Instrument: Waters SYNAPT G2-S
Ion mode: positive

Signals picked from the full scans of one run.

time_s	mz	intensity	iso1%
409	163.060	2.5e3	11
410	258.110	2.6e4	7
410	104.107	1.0e4	6
411	317.160	2.4e3	30
413	274.091	2.6e3	-
414	130.086	7.0e3	8
414	189.123	6.1e3	12
415	268.136	1.9e5	9
415	267.201	1.5e4	-
415	126.091	3.8e3	10
415	267.158	3.4e3	27
415	129.102	2.7e3	-
416	168.076	3.7e3	11
416	223.143	2.8e3	16
419	316.174	3.4e3	18
420	365.104	9.1e3	13
420	381.078	6.6e3	16
421	311.159	2.9e3	20
422	266.159	7.0e3	-
423	342.154	5.2e3	18
426	267.133	1.6e6	-
426	172.097	5.7e3	8
427	318.190	6.9e3	19
427	225.123	2.6e3	12
434	229.130	3.3e3	14
435	262.127	4.4e3	12
436	182.081	2.7e4	8
438	218.113	2.4e3	10
441	304.175	1.1e5	12
441	196.096	2.2e4	9
442	422.143	3.4e3	17
442	361.170	2.5e3	23
444	392.132	9.8e3	20
444	340.062	3.0e3	-
444	132.066	2.8e3	-
444	230.121	2.6e3	-
445	382.075	1.3e4	-
445	206.044	6.3e3	-
446	289.149	1.1e4	-
447	283.041	4.1e3	-
448	229.118	2.3e4	-
448	248.112	1.8e4	12
448	328.138	2.8e3	27
450	266.123	3.0e3	-
452	284.043	2.3e3	15
454	382.076	1.7e4	18
454	206.045	7.6e3	11
455	334.185	8.3e3	14
455	291.161	4.9e3	-
455	189.087	3.2e3	-
455	305.076	2.6e3	-
458	286.139	1.5e4	14
459	256.081	2.7e3	-
461	130.050	3.7e3	6
461	212.053	3.1e3	8
461	332.170	3.1e3	-
463	284.043	2.8e3	-
465	241.129	1.7e4	11
466	290.159	6.4e4	12
466	314.123	1.0e4	19
466	138.091	3.5e3	9
466	437.238	2.5e3	33
466	343.161	2.5e3	-
467	121.065	3.3e3	-
468	259.139	2.3e3	-
470	124.087	2.3e3	-
471	255.134	6.0e4	11
471	210.112	5.3e3	11
471	126.055	2.6e3	-
472	175.071	5.5e3	9
475	276.144	9.9e4	10
475	262.128	2.5e4	11
475	356.134	5.7e3	17
475	199.060	2.5e3	-
476	227.113	4.7e3	13
476	259.140	4.3e3	11
476	210.087	2.6e3	14
478	334.186	7.2e3	16
478	226.107	6.9e3	-
480	252.073	3.9e3	17
480	176.067	3.6e3	-
481	178.071	4.6e3	-
481	114.055	3.1e3	8
481	160.061	2.7e3	-
483	453.124	2.5e4	18
483	259.129	1.2e4	14
483	213.123	5.0e3	15
484	277.093	3.5e3	17
486	183.065	2.6e3	11
487	297.144	1.3e5	12
488	303.155	5.3e3	18
489	360.362	3.0e3	-
490	306.155	1.2e4	15
490	473.176	3.7e3	-
491	177.039	3.5e3	-
492	384.114	3.8e3	24
494	365.173	2.4e4	17
494	205.082	3.4e3	14
494	159.077	2.6e3	13
496	467.249	1.8e4	21
497	350.180	5.9e3	17
497	124.025	2.9e3	-
498	261.144	2.8e4	14
499	527.157	2.8e3	-
499	543.131	2.6e3	-
500	298.052	7.8e3	11
500	351.158	6.1e3	17
503	245.113	4.8e3	14
505	473.176	1.7e4	19
506	319.149	4.1e3	22
506	325.113	3.8e3	16
506	274.103	3.2e3	14
507	203.150	1.7e4	10
507	332.156	6.0e3	14
508	248.113	1.1e4	14
508	191.066	6.0e3	7
508	145.061	3.3e3	9
508	695.234	2.8e3	29
510	294.960	2.3e3	-
511	192.050	2.5e3	-
514	707.995	1.4e4	20
514	593.002	1.1e4	22
514	822.989	8.2e3	31
514	248.022	6.0e3	-
514	478.008	6.0e3	14
514	363.015	4.6e3	-
514	650.498	4.0e3	66
514	765.491	3.2e3	73
514	535.505	3.0e3	-
514	133.028	2.4e3	-
518	332.157	3.1e3	-
520	271.104	2.6e3	11
522	241.032	4.1e3	8
523	333.140	4.9e3	16
526	309.166	6.4e3	13
526	291.155	4.0e3	16
532	203.150	2.5e4	11
534	295.150	4.4e3	16
536	333.140	3.6e4	14
537	353.112	9.8e3	11
537	412.123	4.4e3	-
537	287.135	3.6e3	13
537	426.139	3.2e3	25
539	319.160	3.7e3	16
540	225.123	7.2e4	11
540	130.086	2.8e4	7
543	250.093	4.4e3	15
543	399.144	3.9e3	17
544	428.175	3.8e3	20
544	410.165	2.5e3	18
545	247.140	3.8e3	9
548	219.134	3.7e3	12
548	223.074	2.5e3	-
548	134.027	2.4e3	-
550	180.088	8.3e3	4
552	243.043	3.3e3	-
552	186.022	3.0e3	12
552	289.048	2.9e3	-
553	837.295	4.2e3	30
555	291.154	4.3e3	14
558	309.165	6.7e3	-
560	526.126	2.3e3	33
565	254.102	4.7e3	20
566	262.139	7.5e3	12
568	469.104	1.5e4	18
569	297.144	1.1e5	12
569	226.107	5.1e3	-
569	205.154	2.3e3	16
569	126.055	2.3e3	9
570	242.161	5.8e3	14
573	124.025	7.5e3	-
573	312.978	6.3e3	21
574	526.975	5.1e3	39
576	423.007	1.5e4	12
576	637.002	8.3e3	28
576	444.979	7.2e3	29
576	615.033	4.6e3	22
576	404.997	4.2e3	21
576	829.028	4.0e3	52
576	426.003	3.7e3	56
576	230.981	2.8e3	-
576	719.001	2.4e3	-
577	407.029	1.0e5	21
577	389.019	4.0e4	22
577	301.040	9.9e3	24
577	371.008	9.3e3	26
577	533.000	3.7e3	77
578	813.051	1.5e4	54
578	525.011	6.3e3	82
578	429.499	5.9e3	-
578	526.011	5.9e3	64
578	239.040	3.9e3	22
578	194.029	3.9e3	-
578	345.029	3.6e3	28
578	418.014	3.1e3	66
578	436.987	2.6e3	69
578	437.987	2.5e3	40
578	639.998	2.4e3	84
578	658.972	2.3e3	46
579	275.024	5.0e4	17
